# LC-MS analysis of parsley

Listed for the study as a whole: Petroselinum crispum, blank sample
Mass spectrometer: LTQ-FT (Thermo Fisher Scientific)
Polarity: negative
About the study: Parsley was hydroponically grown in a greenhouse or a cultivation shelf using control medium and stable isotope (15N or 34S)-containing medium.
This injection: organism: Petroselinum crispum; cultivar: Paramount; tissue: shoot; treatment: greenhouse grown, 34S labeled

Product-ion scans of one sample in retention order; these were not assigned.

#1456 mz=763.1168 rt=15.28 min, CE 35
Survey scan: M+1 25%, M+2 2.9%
strong (>30%): 420.8812
medium (5-30%): 352.8185 419.7538 558.9507 571.1929 587.3720 624.9691
weak (<5%): 336.9292 576.9390 628.9191

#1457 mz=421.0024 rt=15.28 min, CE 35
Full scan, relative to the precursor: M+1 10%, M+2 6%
strong (>30%): 191.0711
weak (<5%): 316.9973 403.1620

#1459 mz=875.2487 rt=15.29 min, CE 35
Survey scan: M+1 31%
strong (>30%): 645.2104
medium (5-30%): 456.9361 585.2788 671.0519 683.1901 738.5142 777.3734
weak (<5%): 740.9411

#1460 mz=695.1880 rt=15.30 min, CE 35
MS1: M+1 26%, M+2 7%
strong (>30%): 351.0542 353.1915 490.5754 608.7021
medium (5-30%): 311.2130 473.2458 502.9489 561.0757 597.0880

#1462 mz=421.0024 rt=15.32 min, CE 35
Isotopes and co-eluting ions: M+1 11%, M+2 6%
strong (>30%): 190.9461
weak (<5%): 317.0764 402.8939

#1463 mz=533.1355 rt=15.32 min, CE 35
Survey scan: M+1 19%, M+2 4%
strong (>30%): 191.1716
medium (5-30%): 192.0854 270.2717 341.6599 435.9185 498.4846
weak (<5%): 391.9508 485.8999 489.9891 515.6962

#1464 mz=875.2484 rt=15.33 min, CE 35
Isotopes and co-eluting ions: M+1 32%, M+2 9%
strong (>30%): 645.3727 682.8426

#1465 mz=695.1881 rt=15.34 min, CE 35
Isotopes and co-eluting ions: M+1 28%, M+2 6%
strong (>30%): 327.1971 351.9714 353.0306 490.9560 498.9205 502.4201 503.0980 514.8412 561.5021 597.2630

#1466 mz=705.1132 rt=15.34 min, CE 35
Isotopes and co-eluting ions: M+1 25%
strong (>30%): 362.9845 513.0173
medium (5-30%): 259.0259 512.3491 686.6646
weak (<5%): 230.0148 407.2767 468.5145 571.1329 572.0598

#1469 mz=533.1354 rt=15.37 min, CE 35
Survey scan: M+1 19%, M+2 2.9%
strong (>30%): 191.1717 192.1713 435.9331
medium (5-30%): 323.0984
weak (<5%): 342.0221 362.2717 409.6615 446.3679 490.4883 516.2661

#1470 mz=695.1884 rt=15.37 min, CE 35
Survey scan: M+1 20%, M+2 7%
strong (>30%): 333.3002 353.2761 503.1279 515.0169 676.9109
medium (5-30%): 502.1305 545.9508 574.4401 630.5279 631.3199

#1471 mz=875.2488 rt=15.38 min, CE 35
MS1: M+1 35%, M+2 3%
strong (>30%): 613.0391 645.0522 670.1351 683.4372
medium (5-30%): 532.8964 552.7156 580.1136

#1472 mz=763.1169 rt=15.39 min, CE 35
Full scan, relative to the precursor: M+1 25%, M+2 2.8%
strong (>30%): 403.8466 421.0067 421.9187 618.0575 628.6332
medium (5-30%): 273.9952 298.9584 378.0175 572.0186 665.9695

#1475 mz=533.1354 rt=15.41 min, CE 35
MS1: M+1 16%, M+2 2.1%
strong (>30%): 191.0945 192.0445 435.9955
medium (5-30%): 342.0859 344.8212 357.9565 399.8638 401.1860 443.8188 501.9854

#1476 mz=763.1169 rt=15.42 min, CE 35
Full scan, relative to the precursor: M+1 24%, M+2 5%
strong (>30%): 420.8824
medium (5-30%): 273.1440 299.2046 318.0504 403.3022 403.9273 422.1289 570.0972 571.9901 660.7573

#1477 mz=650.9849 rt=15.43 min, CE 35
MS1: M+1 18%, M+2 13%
strong (>30%): 459.0060

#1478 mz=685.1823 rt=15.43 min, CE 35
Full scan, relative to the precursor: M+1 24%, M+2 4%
strong (>30%): 667.1760
medium (5-30%): 321.1475 363.1458 521.2121 539.2554 581.1749 625.2316
weak (<5%): 303.0905 343.0644 345.0483

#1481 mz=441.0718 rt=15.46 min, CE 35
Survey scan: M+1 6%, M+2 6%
strong (>30%): 337.0005 342.9873 395.1952 404.8697
medium (5-30%): 191.0871 222.1783 261.2196 307.2176 341.1356 397.2092

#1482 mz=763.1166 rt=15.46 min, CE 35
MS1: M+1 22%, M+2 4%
strong (>30%): 421.1021 422.0298
medium (5-30%): 571.2109 575.2577 664.6630

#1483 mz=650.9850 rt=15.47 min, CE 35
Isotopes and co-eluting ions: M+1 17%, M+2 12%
strong (>30%): 458.9847

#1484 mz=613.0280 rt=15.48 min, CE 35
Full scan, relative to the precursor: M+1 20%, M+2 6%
strong (>30%): 421.0580
weak (<5%): 403.1237 594.8937

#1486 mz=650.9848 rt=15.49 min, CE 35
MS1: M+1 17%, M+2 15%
strong (>30%): 458.9704

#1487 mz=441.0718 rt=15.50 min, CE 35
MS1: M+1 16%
strong (>30%): 233.0448 337.0405 341.2335 342.9989 410.8885 422.9989
medium (5-30%): 191.1424 378.8323 394.9864 396.9467

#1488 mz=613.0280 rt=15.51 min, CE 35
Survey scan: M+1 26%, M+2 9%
strong (>30%): 421.0432
weak (<5%): 402.9758

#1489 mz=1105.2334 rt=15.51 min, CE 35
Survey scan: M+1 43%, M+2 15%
strong (>30%): 1067.9412

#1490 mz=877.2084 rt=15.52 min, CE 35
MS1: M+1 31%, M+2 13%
strong (>30%): 647.4953
medium (5-30%): 626.2693 639.2220 685.1816
weak (<5%): 743.0417

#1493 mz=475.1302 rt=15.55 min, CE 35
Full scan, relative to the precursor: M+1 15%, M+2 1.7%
strong (>30%): 412.9581 456.8570
medium (5-30%): 341.0635 371.0251 438.7130
weak (<5%): 133.0911 377.2966 395.1241

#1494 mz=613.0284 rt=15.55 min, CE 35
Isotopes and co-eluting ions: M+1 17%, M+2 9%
strong (>30%): 421.1108
weak (<5%): 316.9827 403.0235

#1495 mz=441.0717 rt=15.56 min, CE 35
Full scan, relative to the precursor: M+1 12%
strong (>30%): 336.8383 343.0019 395.1769 397.1785 422.9956
medium (5-30%): 233.0713 259.3044 293.0926 379.0932 405.2254

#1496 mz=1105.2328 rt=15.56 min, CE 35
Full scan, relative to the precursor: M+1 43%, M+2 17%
strong (>30%): 1085.8910
medium (5-30%): 895.2671

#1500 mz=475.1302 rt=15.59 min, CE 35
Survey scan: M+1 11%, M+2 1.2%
strong (>30%): 412.9644 456.9576
medium (5-30%): 324.8759 340.8574 371.0655 384.9708
weak (<5%): 329.1810 394.8203 438.7444

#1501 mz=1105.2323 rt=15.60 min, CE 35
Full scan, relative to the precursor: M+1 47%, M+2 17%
strong (>30%): 1085.9382
medium (5-30%): 1072.0880

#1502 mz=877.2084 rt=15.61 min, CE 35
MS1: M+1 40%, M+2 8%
strong (>30%): 647.3681 685.2476 779.3653
medium (5-30%): 773.1173 859.3132

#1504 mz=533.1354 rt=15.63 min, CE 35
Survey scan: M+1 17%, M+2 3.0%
strong (>30%): 191.0578
weak (<5%): 435.0589 489.4220

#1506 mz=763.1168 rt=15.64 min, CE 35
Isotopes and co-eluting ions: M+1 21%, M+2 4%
strong (>30%): 317.1302 421.1330
medium (5-30%): 402.8568 420.0834 591.6111 610.9966 661.2800
weak (<5%): 273.2869 662.0610 663.1488

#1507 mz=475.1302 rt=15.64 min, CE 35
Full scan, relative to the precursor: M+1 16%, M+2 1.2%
strong (>30%): 371.0343 456.9878
medium (5-30%): 340.8551 412.7619 438.8458
weak (<5%): 133.1045 324.2356 387.1661 395.0606 431.0605

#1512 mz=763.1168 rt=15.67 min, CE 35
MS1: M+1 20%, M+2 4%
strong (>30%): 421.0056
medium (5-30%): 403.0309 662.2321 663.4414
weak (<5%): 259.0865 570.9800 586.5692 628.9868 684.1067

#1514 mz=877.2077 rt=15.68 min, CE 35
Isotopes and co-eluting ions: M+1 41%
strong (>30%): 647.3299 685.2923 858.6746
medium (5-30%): 431.0843 567.5582 667.2134

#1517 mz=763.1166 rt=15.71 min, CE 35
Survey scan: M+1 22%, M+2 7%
strong (>30%): 421.0194
medium (5-30%): 403.0770 571.3349 663.3024 726.2192 744.9437
weak (<5%): 497.1367 662.6136

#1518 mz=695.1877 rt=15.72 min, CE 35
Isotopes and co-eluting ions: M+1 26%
strong (>30%): 350.9105 353.0947 364.8053 560.9261 596.9661
medium (5-30%): 521.2102

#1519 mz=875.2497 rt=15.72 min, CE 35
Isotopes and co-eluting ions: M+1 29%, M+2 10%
strong (>30%): 639.1336 682.7241
medium (5-30%): 645.3648

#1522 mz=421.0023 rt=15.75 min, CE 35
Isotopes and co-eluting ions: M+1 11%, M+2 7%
strong (>30%): 190.9609
weak (<5%): 316.9648 403.0427

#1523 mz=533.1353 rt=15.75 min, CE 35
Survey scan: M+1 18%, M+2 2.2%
strong (>30%): 191.0315 436.0178
medium (5-30%): 192.0602 341.9429 491.0456 516.0201
weak (<5%): 281.0203 332.3043 339.0607 341.0144

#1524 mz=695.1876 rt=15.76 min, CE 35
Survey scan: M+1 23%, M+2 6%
strong (>30%): 502.6689 557.2103
medium (5-30%): 201.7772 612.6887 676.9736

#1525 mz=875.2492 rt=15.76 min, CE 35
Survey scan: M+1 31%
strong (>30%): 645.1808
medium (5-30%): 685.2148

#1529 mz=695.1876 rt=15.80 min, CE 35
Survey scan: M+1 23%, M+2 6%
strong (>30%): 353.1489 597.2610
medium (5-30%): 370.9727

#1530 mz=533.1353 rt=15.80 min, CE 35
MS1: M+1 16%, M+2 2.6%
strong (>30%): 191.0721 192.1996 435.9506
medium (5-30%): 340.3544 341.8457 370.3203 430.1086 435.3384 447.1489
weak (<5%): 470.9851

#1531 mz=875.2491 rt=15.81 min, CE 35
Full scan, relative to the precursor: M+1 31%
strong (>30%): 645.6161 681.2935 815.0894

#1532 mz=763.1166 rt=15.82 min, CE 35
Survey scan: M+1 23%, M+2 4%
strong (>30%): 270.9976 272.1834 359.2475 420.7679 422.0771 571.8047
medium (5-30%): 254.8059 692.4371 719.6747

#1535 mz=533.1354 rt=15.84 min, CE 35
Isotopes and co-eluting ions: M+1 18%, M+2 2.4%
strong (>30%): 191.0472 192.0591 342.0544 436.1102
medium (5-30%): 304.0739 313.9983 323.3371 446.1062 517.2111
weak (<5%): 515.9427

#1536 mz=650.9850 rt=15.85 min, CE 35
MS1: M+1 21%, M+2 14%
strong (>30%): 458.9934

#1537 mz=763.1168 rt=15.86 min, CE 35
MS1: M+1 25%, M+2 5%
strong (>30%): 421.2580
medium (5-30%): 273.0135 317.0400 403.0171 421.9583 587.8979 717.5397

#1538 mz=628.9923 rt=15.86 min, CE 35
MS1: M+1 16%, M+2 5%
strong (>30%): 436.9897
medium (5-30%): 254.0705 284.0909 333.0912 403.0864 418.8201 495.0753 583.0441 610.4605
weak (<5%): 287.2648

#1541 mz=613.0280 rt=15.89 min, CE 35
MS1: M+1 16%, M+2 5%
strong (>30%): 421.0173
weak (<5%): 402.9334

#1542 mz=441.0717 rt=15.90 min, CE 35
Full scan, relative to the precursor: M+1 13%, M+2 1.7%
strong (>30%): 337.0260 342.9744 395.1352
medium (5-30%): 191.0844 233.0556 264.9373 292.9019 305.1125 340.9620 367.1425

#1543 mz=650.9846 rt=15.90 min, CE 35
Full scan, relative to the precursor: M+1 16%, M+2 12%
strong (>30%): 459.0145

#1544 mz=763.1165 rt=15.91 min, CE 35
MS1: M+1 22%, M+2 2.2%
strong (>30%): 421.3141 571.9758
medium (5-30%): 273.2122 403.2674 422.4337 482.3976 574.0916

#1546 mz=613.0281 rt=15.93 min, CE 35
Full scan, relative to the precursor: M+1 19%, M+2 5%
strong (>30%): 421.0104
medium (5-30%): 403.1149

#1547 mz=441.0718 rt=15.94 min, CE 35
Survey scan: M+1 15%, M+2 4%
strong (>30%): 337.0627 341.0092 394.9835
medium (5-30%): 191.1185 259.1764 307.1782 343.0483 366.8997 379.0598 422.9522

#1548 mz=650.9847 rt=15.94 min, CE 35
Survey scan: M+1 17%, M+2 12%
strong (>30%): 459.0592

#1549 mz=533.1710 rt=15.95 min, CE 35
strong (>30%): 191.1227
weak (<5%): 435.1600 514.8314

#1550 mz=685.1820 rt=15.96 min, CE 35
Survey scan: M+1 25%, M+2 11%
strong (>30%): 667.0910
medium (5-30%): 303.1605 321.1212 342.8960 344.8951 521.1868 581.1920 625.2439
weak (<5%): 363.1434 539.1052

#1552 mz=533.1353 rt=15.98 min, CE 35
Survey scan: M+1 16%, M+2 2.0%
strong (>30%): 191.0658

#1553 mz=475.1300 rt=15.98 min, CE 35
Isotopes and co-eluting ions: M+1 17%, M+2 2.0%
strong (>30%): 456.9650
medium (5-30%): 133.0641 341.0880 370.9631 384.9865 394.7960 413.0194 431.1736
weak (<5%): 178.9575 386.6863

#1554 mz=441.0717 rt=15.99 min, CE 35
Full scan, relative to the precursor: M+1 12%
strong (>30%): 337.0226 341.1509 342.8276 395.0464
medium (5-30%): 191.1813 307.0497 357.3028 378.8197 397.3148 423.3399

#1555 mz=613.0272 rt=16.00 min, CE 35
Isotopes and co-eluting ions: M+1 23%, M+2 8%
strong (>30%): 421.0927
weak (<5%): 402.9646

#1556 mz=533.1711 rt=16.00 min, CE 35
strong (>30%): 191.0111
weak (<5%): 340.8763

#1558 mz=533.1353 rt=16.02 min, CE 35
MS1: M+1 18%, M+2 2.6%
strong (>30%): 191.0551
weak (<5%): 515.0392

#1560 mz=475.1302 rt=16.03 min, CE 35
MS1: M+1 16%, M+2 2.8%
strong (>30%): 456.8398
medium (5-30%): 341.1707 371.0369 385.0416 413.1276
weak (<5%): 371.8896 387.0256 394.9940 430.0699 430.8904

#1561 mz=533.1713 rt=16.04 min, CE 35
strong (>30%): 190.9809

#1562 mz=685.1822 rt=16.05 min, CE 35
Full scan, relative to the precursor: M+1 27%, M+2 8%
strong (>30%): 667.1583
medium (5-30%): 303.1217 321.1770 342.9341 345.0858 521.1819 581.1984 625.0860
weak (<5%): 363.1259 539.2046

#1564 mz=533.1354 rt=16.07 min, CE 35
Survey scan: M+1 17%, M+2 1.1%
strong (>30%): 191.0846
weak (<5%): 341.1813

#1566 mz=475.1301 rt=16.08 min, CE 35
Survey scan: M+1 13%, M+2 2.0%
strong (>30%): 412.9541 456.9541
medium (5-30%): 132.9767 340.8669 342.2216 371.0187 386.9711 438.7227 456.3434
weak (<5%): 325.2582

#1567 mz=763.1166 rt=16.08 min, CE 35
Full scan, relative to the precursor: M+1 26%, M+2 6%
strong (>30%): 421.0992
medium (5-30%): 403.0611 587.1192 610.7617
weak (<5%): 272.9735 616.3931 659.2043

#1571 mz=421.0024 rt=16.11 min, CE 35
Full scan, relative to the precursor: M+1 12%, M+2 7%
strong (>30%): 191.0311
medium (5-30%): 402.9370
weak (<5%): 173.0611 317.1010

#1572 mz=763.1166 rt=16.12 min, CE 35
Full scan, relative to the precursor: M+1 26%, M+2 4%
strong (>30%): 402.9389 420.9629
medium (5-30%): 316.9504 377.1833 480.8354 488.8701 499.1289 591.2353 663.2623
weak (<5%): 273.0857

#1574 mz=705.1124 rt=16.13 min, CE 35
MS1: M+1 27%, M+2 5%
strong (>30%): 362.9640 512.9677
medium (5-30%): 259.0512 606.8395 667.3879
weak (<5%): 257.1376 391.0167 571.3203 686.5849

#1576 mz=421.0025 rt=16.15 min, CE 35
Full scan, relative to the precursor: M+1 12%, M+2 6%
strong (>30%): 190.9912
medium (5-30%): 403.1277
weak (<5%): 317.0674

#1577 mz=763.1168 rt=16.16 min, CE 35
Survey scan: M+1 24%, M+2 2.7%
strong (>30%): 421.1322
medium (5-30%): 298.8984 317.1759 358.8708 570.9664 663.6872

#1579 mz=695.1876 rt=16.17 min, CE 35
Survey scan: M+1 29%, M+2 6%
strong (>30%): 464.7139 503.0699 630.8918

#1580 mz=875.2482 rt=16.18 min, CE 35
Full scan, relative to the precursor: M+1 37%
strong (>30%): 444.9929 638.4984

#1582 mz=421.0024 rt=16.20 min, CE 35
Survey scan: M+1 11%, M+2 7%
strong (>30%): 191.0544
medium (5-30%): 317.0909 402.9921

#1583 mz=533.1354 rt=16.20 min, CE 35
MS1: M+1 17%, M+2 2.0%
strong (>30%): 191.0261 192.0613
medium (5-30%): 230.7582 342.2081 362.2031 399.9885 414.0578 436.1945
weak (<5%): 356.0843 462.1782

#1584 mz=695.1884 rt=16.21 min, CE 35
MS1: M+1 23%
strong (>30%): 280.8847 308.1265 353.3864 503.3065 596.6414

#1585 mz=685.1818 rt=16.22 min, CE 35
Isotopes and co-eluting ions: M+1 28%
strong (>30%): 667.1094
medium (5-30%): 321.1158 342.8920 363.0927 521.2092 539.1118 581.2794 625.2021
weak (<5%): 303.1938 344.9859

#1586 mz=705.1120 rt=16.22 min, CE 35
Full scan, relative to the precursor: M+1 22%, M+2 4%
strong (>30%): 259.1127 363.1526 512.9149
medium (5-30%): 216.7844 241.2269 480.3359 513.6094 605.2925
weak (<5%): 463.8237 528.1143

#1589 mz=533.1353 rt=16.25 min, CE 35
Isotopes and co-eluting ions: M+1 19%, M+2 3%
strong (>30%): 191.0658 192.1542
medium (5-30%): 237.8588 341.8931 436.0803 469.0269
weak (<5%): 233.0327 321.2043 420.0378 498.2153

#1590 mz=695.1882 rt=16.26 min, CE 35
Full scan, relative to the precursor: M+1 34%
strong (>30%): 353.2393
medium (5-30%): 281.0197 473.2044 514.8135 518.8275 630.9991

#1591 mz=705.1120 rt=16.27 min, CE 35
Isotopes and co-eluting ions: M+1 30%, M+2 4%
strong (>30%): 362.9578 512.7866
medium (5-30%): 231.0397 302.8722 345.1537 354.9161 600.6346 604.9562 685.1695 686.6830

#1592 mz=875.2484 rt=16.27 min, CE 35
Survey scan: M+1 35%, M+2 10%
strong (>30%): 471.1388 790.7535
medium (5-30%): 532.7169

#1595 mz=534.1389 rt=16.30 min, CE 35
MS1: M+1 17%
strong (>30%): 191.1076 192.1884
medium (5-30%): 342.1325 399.8613 436.0211 445.8870 488.0826
weak (<5%): 232.9677 433.7717 471.1456

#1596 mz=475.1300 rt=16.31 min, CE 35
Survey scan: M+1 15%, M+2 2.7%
strong (>30%): 342.3323 389.1327 457.4085 458.0876
medium (5-30%): 313.1395 375.9479 386.3730 401.1041 414.0241 431.9212

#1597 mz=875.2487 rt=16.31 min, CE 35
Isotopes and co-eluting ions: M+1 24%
strong (>30%): 532.8184 644.8782 740.6589 857.0134

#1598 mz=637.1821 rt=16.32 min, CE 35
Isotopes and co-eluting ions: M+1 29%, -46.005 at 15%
strong (>30%): 295.2620 444.9779
medium (5-30%): 419.0150 442.8305 456.8071 498.8925 502.8697 590.7764

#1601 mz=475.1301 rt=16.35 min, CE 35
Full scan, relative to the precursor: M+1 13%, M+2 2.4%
strong (>30%): 386.2795 389.1098 457.7827
medium (5-30%): 191.1314 342.0234 344.1642 385.4230 430.1125 432.0105 453.7116

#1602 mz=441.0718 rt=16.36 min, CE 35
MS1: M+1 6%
strong (>30%): 191.0574 336.8635 341.1251 395.2280 422.8517
medium (5-30%): 127.8831 307.1205 343.0945 379.0661 397.2847

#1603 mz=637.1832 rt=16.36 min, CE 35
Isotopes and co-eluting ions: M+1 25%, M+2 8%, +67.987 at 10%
strong (>30%): 445.1909 590.8534
medium (5-30%): 295.0780 343.6642 409.0738 436.0564 502.9545

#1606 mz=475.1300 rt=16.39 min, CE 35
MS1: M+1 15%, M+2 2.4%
strong (>30%): 372.1682 389.1362 457.9759
medium (5-30%): 258.0255 341.9529 378.0348 386.3076 387.8248 414.1330 430.0300

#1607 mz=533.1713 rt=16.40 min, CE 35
strong (>30%): 191.0337

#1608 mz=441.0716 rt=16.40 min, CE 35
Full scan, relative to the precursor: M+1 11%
strong (>30%): 395.0120
medium (5-30%): 191.0500 216.0368 292.7532 322.2017 336.8564 341.3085 343.0739 367.2636 381.4326
